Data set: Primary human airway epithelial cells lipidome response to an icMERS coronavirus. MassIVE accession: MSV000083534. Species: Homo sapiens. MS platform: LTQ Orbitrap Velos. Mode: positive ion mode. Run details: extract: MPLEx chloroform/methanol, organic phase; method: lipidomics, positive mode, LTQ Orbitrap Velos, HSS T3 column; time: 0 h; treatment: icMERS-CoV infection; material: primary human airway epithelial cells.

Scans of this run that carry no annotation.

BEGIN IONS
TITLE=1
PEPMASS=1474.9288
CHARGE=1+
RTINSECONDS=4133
578.745 17
601.519 48
602.656 19
603.958 18
627.571 16
849.735 20
854.718 27
855.750 42
856.565 22
871.581 15
872.703 31
873.649 100
874.590 64
875.502 41
876.741 30
877.774 20
881.842 64
883.014 18
884.040 17
899.671 65
900.679 79
901.684 64
902.757 33
1318.572 15
1417.570 18
1433.855 15
1458.310 28
1459.344 33
END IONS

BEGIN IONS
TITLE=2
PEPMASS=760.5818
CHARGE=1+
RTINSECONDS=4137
184.056 100
741.915 12
742.888 28
743.749 12
END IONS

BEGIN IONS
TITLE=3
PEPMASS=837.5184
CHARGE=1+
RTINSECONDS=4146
340.087 13
463.513 100
820.451 19
END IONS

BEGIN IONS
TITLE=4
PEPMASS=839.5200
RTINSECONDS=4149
340.039 8
341.089 4
342.111 7
463.560 65
754.744 6
761.803 15
762.687 60
774.825 7
779.975 7
780.869 4
782.030 4
791.726 18
792.758 100
793.811 4
821.133 13
822.104 26
822.747 19
END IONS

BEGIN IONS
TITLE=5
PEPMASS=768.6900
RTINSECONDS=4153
468.547 22
469.521 21
493.587 9
494.567 37
495.578 73
496.568 100
497.587 100
509.658 5
521.565 15
522.575 59
523.598 85
524.592 22
525.605 28
549.574 7
550.635 29
551.624 40
578.775 9
579.670 17
607.758 4
627.661 20
709.706 9
725.624 6
750.944 13
751.791 23
END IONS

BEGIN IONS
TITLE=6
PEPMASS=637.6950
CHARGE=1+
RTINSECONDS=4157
106.908 3
140.829 3
179.192 3
226.273 3
259.205 8
272.290 4
300.326 8
301.329 6
325.325 2
325.363 4
328.355 5
329.362 8
356.390 5
357.389 8
423.410 2
591.625 28
619.678 3
637.704 100
END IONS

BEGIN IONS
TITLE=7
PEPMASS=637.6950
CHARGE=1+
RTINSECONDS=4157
259.227 25
300.346 19
329.348 13
381.409 7
563.098 4
572.713 7
576.776 8
577.598 18
579.463 6
581.472 19
591.812 100
602.760 10
605.734 9
609.812 4
610.776 4
618.930 25
619.770 91
620.691 61
629.459 4
END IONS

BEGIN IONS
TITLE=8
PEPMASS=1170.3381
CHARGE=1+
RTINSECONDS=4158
404.460 11
418.371 10
567.635 12
568.707 12
610.436 19
695.908 15
738.807 12
745.709 10
775.397 11
811.047 12
816.996 13
833.021 22
885.051 11
889.961 10
914.176 26
918.303 11
919.730 61
928.298 11
932.051 15
988.393 10
997.125 19
1051.335 11
1052.215 19
1109.291 14
1111.415 20
1126.836 11
1127.729 13
1153.211 100
END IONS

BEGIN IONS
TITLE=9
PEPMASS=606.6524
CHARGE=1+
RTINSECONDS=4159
284.323 100
284.938 5
300.362 8
312.364 9
326.402 8
588.790 18
END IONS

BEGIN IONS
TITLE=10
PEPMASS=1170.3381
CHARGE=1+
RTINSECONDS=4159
268.108 14
448.398 9
545.598 15
567.506 8
610.616 10
658.395 10
747.697 13
749.738 8
829.594 10
830.249 11
832.005 19
887.853 8
889.938 24
898.318 14
944.035 9
950.190 8
970.967 9
1040.207 8
1041.976 11
1051.492 9
1056.318 12
1068.344 12
1083.064 29
1096.185 21
1110.774 17
1112.180 13
1152.445 100
1153.364 20
END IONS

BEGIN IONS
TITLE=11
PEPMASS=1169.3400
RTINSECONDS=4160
540.557 15
556.677 11
560.762 9
566.637 23
585.913 10
591.480 12
593.824 9
594.485 8
608.583 19
719.802 9
805.045 9
818.735 11
830.994 27
935.017 12
997.127 9
1025.316 12
1036.230 13
1047.996 9
1051.242 11
1082.918 13
1107.367 15
1109.499 39
1111.365 21
1123.496 13
1134.084 8
1139.105 15
1151.324 100
1152.329 33
END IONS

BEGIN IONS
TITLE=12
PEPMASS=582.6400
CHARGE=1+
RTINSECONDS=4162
563.955 100
565.015 5
END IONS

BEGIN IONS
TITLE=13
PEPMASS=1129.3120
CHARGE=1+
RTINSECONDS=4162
251.096 11
265.052 9
266.995 9
268.068 11
281.036 41
281.967 29
282.920 11
341.115 34
342.129 33
355.095 100
356.162 31
357.174 23
369.263 10
429.103 50
430.213 43
431.197 43
503.218 18
505.345 12
550.729 9
552.687 44
578.828 45
580.747 27
874.173 15
1086.492 10
1097.509 14
1112.167 20
1113.277 44
1114.247 9
END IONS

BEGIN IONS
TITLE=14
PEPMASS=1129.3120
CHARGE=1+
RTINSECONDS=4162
267.107 16
268.094 6
281.131 31
281.956 6
295.203 7
325.043 18
341.184 32
342.169 22
355.177 94
356.224 34
415.291 6
429.253 100
430.196 61
503.251 44
504.268 15
546.559 6
581.006 6
783.800 6
874.442 17
1051.702 6
1069.271 16
1070.189 6
1085.261 8
1085.973 8
1086.778 9
1096.510 9
1111.406 19
1112.291 25
END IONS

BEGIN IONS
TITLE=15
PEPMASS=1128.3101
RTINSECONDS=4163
249.051 6
267.080 12
281.074 22
325.125 11
341.088 40
355.118 84
429.193 100
503.176 24
577.021 10
1036.515 5
1095.529 11
1110.216 19
1111.262 20
END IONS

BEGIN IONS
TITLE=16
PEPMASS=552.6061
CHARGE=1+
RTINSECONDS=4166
534.758 100
535.743 21
END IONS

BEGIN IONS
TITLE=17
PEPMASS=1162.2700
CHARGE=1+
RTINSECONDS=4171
580.638 49
581.641 100
582.645 50
END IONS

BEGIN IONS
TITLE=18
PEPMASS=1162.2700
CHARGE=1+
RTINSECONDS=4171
580.805 50
581.762 100
582.706 49
END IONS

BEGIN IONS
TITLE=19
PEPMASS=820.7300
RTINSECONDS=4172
519.575 10
520.606 22
521.593 37
522.619 36
523.608 37
546.600 6
547.627 32
548.621 86
549.626 100
550.625 15
551.684 18
573.638 5
574.660 22
575.624 36
576.651 44
577.652 61
602.737 4
603.660 10
604.717 16
605.677 22
785.870 12
802.898 7
803.911 66
END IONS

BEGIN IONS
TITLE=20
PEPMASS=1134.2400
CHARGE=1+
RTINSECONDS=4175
296.330 4
552.606 52
553.609 93
554.612 47
580.638 47
581.640 100
582.645 53
END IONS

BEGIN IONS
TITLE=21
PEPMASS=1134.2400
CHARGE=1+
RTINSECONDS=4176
552.733 50
553.743 91
554.729 44
580.804 46
581.782 100
582.754 54
END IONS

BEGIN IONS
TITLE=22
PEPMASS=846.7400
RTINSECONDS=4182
521.634 4
522.562 6
523.617 7
545.587 6
546.589 16
547.581 30
548.573 32
549.593 44
550.656 8
551.599 6
573.637 17
574.624 51
575.624 78
576.636 55
577.618 59
601.656 12
602.645 15
603.633 26
604.660 4
605.680 5
661.741 11
811.889 20
829.083 12
829.867 100
END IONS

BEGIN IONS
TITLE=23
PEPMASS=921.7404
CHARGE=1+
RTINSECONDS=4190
285.248 8
339.367 12
552.774 21
573.720 9
575.678 9
597.748 13
598.691 17
599.702 46
600.696 56
601.729 11
602.631 15
605.641 7
620.865 6
621.748 10
623.729 14
624.719 24
625.596 11
626.813 24
652.792 11
664.864 13
836.958 9
863.230 13
887.011 22
888.927 18
889.970 7
903.026 32
904.093 61
904.977 100
END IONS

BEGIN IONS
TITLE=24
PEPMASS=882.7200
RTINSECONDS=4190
197.135 6
287.267 6
545.445 6
549.724 6
559.681 17
561.639 47
563.567 8
573.690 38
575.635 9
583.626 10
585.549 20
587.652 14
597.746 11
601.683 10
609.713 12
611.648 15
613.626 32
615.623 5
623.782 5
677.872 7
697.771 6
797.804 13
824.884 26
846.966 7
847.992 20
864.026 10
865.143 54
865.907 100
END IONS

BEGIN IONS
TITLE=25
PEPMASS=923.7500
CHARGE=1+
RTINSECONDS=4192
553.707 8
554.762 9
575.574 5
581.777 6
599.620 6
600.701 17
601.648 6
602.687 10
621.847 5
622.659 19
625.578 7
627.554 7
628.701 5
639.693 7
641.507 6
649.678 5
650.779 11
835.855 7
837.025 8
838.854 27
863.711 11
864.938 21
865.819 100
888.327 5
891.825 5
905.016 23
906.023 41
907.004 53
END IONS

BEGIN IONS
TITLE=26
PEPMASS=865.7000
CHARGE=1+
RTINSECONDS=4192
95.085 5
123.117 4
196.073 9
197.080 91
198.084 30
199.085 4
865.696 100
END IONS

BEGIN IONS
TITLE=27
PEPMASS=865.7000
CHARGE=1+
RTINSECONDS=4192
197.041 100
198.040 32
235.178 11
237.137 11
550.545 13
578.596 13
613.754 10
646.622 10
667.840 14
668.771 24
669.818 19
673.725 9
680.796 13
714.749 13
715.747 17
741.800 10
755.796 12
769.818 11
780.764 16
782.897 11
783.744 31
806.896 12
809.792 17
822.843 11
833.795 45
834.778 23
847.893 45
850.863 12
END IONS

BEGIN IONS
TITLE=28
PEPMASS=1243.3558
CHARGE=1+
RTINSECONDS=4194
519.719 33
541.613 28
570.898 19
580.913 16
616.715 21
641.681 30
642.816 22
664.948 100
669.881 30
678.816 20
683.689 46
710.881 48
723.505 25
728.000 33
905.805 16
920.885 19
964.580 23
1112.446 24
1141.990 29
1155.016 34
1170.526 36
1184.373 98
1185.743 31
1199.574 26
1200.747 73
1201.508 27
1226.360 31
1227.107 31
END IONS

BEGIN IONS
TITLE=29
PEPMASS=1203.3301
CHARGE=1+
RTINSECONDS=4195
267.029 16
281.031 41
282.244 17
283.170 12
296.178 13
325.020 17
327.665 12
341.039 41
342.310 16
355.170 77
356.173 33
357.266 21
415.298 17
429.189 100
430.265 47
431.203 56
503.146 29
504.187 32
505.202 50
616.566 31
617.921 15
624.822 11
653.119 15
1064.443 12
1168.829 16
1171.284 43
1186.139 21
1187.355 20
END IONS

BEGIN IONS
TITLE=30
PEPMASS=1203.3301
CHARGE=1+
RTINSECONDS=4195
265.063 21
267.131 10
281.126 80
282.216 22
325.125 11
326.056 18
341.173 50
342.093 44
355.162 78
356.234 31
415.037 11
429.224 100
430.216 78
503.383 50
504.309 46
582.025 17
606.724 16
616.689 33
617.763 11
622.668 13
627.685 10
948.477 8
954.130 9
963.006 11
1145.137 9
1170.038 37
1185.587 23
1186.488 23
END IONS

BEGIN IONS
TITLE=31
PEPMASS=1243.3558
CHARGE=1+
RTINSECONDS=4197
584.593 15
603.482 18
606.678 12
614.786 26
632.789 10
640.711 19
655.947 11
656.951 11
663.877 16
666.848 11
667.749 14
669.099 12
669.827 11
681.838 13
706.034 10
756.785 13
905.084 26
934.957 11
991.304 16
1008.378 10
1055.486 13
1082.123 12
1125.551 16
1183.277 21
1191.415 11
1211.388 23
1225.343 100
1226.476 45
END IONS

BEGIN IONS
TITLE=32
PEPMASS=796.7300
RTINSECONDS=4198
495.600 20
496.584 57
497.559 49
521.583 13
522.619 41
523.608 55
524.585 36
525.612 39
549.675 21
550.624 76
551.605 100
577.704 5
578.687 19
579.664 31
779.876 27
END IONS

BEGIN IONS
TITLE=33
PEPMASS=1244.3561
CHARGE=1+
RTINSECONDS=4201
581.013 20
616.668 74
617.675 60
640.773 18
641.569 37
646.857 17
657.629 18
660.661 30
664.818 25
666.769 63
669.621 38
679.094 20
692.591 18
761.848 24
908.141 35
976.035 19
1034.668 45
1050.307 18
1066.056 20
1100.306 20
1158.554 18
1170.442 22
1186.252 33
1192.688 24
1198.254 40
1211.188 23
1228.402 100
1229.279 47
END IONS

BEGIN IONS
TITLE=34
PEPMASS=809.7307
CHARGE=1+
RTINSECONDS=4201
95.085 32
123.080 21
133.099 12
146.981 100
148.152 14
152.054 11
164.077 12
184.073 44
207.095 16
260.164 15
276.193 12
325.988 16
419.879 13
497.434 36
535.441 15
563.257 15
604.535 38
608.423 17
623.662 13
626.517 85
748.787 14
END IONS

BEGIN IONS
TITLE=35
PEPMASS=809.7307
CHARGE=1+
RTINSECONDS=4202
435.523 17
495.605 8
497.451 17
509.622 11
521.562 13
523.668 13
524.692 9
525.553 10
536.586 10
537.641 12
538.624 13
539.586 9
549.673 20
550.622 11
553.571 15
563.716 8
564.631 10
565.635 9
579.581 8
626.683 21
678.945 11
749.996 15
750.673 100
751.522 8
753.843 9
765.952 10
791.878 81
792.718 25
END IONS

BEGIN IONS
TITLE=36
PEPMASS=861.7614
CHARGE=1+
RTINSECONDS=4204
523.559 8
547.620 9
551.740 9
561.614 16
562.618 19
563.589 29
564.767 20
575.661 19
576.786 8
577.671 11
588.647 11
589.684 24
590.764 20
605.614 19
609.654 9
774.784 13
776.717 10
801.160 11
802.044 34
802.863 19
803.971 13
805.833 10
826.059 10
827.024 13
832.943 11
843.199 29
844.020 100
844.921 73
END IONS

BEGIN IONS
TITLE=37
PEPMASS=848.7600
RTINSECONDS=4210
547.662 18
548.641 57
549.610 63
550.623 14
551.629 12
574.679 5
575.710 30
576.667 87
577.632 100
602.662 7
603.669 10
604.669 8
605.692 13
813.896 4
831.901 49
END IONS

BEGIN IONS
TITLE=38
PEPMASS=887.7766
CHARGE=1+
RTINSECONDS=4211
576.566 5
587.779 7
588.649 10
589.682 6
595.616 6
602.623 6
603.514 9
604.550 5
605.681 6
609.709 6
631.769 7
633.741 6
635.518 16
799.984 5
800.835 5
802.684 19
814.029 8
827.812 39
829.765 6
831.892 8
839.987 5
842.042 6
845.399 5
852.775 6
869.169 36
870.119 100
871.048 30
879.326 8
END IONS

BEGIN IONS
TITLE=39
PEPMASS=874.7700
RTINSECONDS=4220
548.631 4
549.625 4
573.634 14
574.673 47
575.680 68
576.656 63
577.649 61
601.685 16
602.681 49
603.664 55
604.664 5
605.652 5
839.934 15
856.969 10
857.919 100
END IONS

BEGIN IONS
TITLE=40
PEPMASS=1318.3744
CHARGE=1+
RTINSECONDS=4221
605.740 21
691.007 28
709.123 8
710.128 9
734.760 38
757.917 14
854.018 25
914.145 25
924.415 31
995.139 25
1035.140 15
1079.021 24
1080.956 27
1173.302 22
1174.462 40
1200.866 39
1228.307 17
1231.369 25
1232.350 18
1246.413 27
1257.456 32
1258.432 6
1274.475 14
1301.444 100
END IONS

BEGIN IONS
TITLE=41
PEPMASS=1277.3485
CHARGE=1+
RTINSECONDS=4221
265.058 12
266.956 24
281.025 48
282.062 12
283.113 10
295.221 11
325.086 10
327.073 20
329.049 9
340.989 41
342.076 15
343.139 10
355.102 75
356.123 52
357.073 23
429.103 100
430.213 76
431.047 37
503.322 46
504.161 36
505.202 36
577.510 16
1022.267 11
1243.524 9
1244.709 14
1245.483 16
1260.396 16
1261.292 13
END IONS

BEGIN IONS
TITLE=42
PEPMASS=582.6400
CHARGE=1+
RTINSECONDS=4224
563.912 42
564.860 4
582.636 100
END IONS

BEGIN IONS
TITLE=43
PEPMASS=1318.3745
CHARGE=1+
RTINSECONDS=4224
442.512 34
600.015 25
610.624 28
631.736 20
688.438 22
694.700 24
705.744 21
714.746 25
715.914 24
731.815 46
732.707 26
735.527 50
741.088 27
817.640 20
830.083 22
903.962 38
977.299 35
1078.174 39
1137.298 24
1148.569 45
1216.650 24
1230.712 22
1257.548 39
1266.014 25
1275.573 27
1290.609 27
1300.434 100
1301.306 22
END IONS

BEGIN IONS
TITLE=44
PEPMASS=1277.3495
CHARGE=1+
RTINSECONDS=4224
266.991 16
281.115 46
282.084 19
324.950 12
341.097 37
342.160 22
355.128 100
356.123 40
369.265 11
415.169 16
416.123 11
429.187 45
430.207 59
503.317 42
504.259 27
577.272 8
616.712 8
617.734 11
942.068 8
1217.377 15
1224.407 13
1240.763 10
1243.658 14
1244.577 22
1258.904 8
1259.626 28
1260.454 7
1277.351 67
END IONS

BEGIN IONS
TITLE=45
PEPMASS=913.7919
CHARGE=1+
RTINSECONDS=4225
440.447 6
566.745 8
593.809 8
594.732 6
603.663 7
613.955 6
627.662 6
630.856 9
631.796 10
640.881 6
648.811 6
814.289 6
820.793 6
828.992 13
834.803 13
850.813 12
853.513 15
854.130 32
855.045 7
856.047 19
866.784 29
868.111 7
869.156 6
877.728 20
878.994 6
895.227 49
896.173 100
896.975 42
END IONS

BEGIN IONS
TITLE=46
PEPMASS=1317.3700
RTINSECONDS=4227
515.537 12
578.770 11
630.766 16
650.711 11
660.561 10
661.437 10
714.909 25
730.532 27
756.864 16
757.503 14
759.842 16
924.994 12
979.199 25
1062.887 21
1123.421 14
1156.119 13
1164.146 19
1180.742 12
1228.496 11
1232.776 11
1235.337 15
1257.549 17
1258.527 15
1288.418 13
1299.381 100
1300.419 54
1308.297 15
1315.783 24
END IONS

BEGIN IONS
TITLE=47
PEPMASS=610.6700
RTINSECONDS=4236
591.971 100
593.032 7
END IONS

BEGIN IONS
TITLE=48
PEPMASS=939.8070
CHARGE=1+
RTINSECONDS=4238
577.580 6
603.622 5
627.904 5
630.721 5
633.631 6
640.647 4
643.748 5
655.787 7
657.584 6
658.742 5
666.763 9
680.856 9
838.426 5
849.986 14
852.959 8
854.092 6
854.940 42
878.946 5
879.986 46
881.025 7
882.047 19
893.980 7
895.123 4
904.149 12
904.988 7
921.344 38
922.187 100
923.048 32
END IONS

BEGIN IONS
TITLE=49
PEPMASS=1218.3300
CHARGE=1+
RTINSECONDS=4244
608.669 49
609.673 100
610.676 50
END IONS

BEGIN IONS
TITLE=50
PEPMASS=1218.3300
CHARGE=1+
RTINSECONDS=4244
608.898 52
609.826 100
610.758 47
END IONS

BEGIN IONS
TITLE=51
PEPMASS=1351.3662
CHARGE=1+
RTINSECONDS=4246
281.023 13
325.068 13
325.968 8
326.999 10
328.016 6
341.022 40
342.052 9
343.091 13
355.083 70
356.059 24
357.127 22
369.186 11
415.108 7
417.131 8
429.186 100
430.231 44
431.166 37
503.142 34
504.177 13
505.304 20
577.286 5
578.386 6
650.898 5
765.718 5
1291.634 7
1318.925 5
1319.539 11
1334.467 7
END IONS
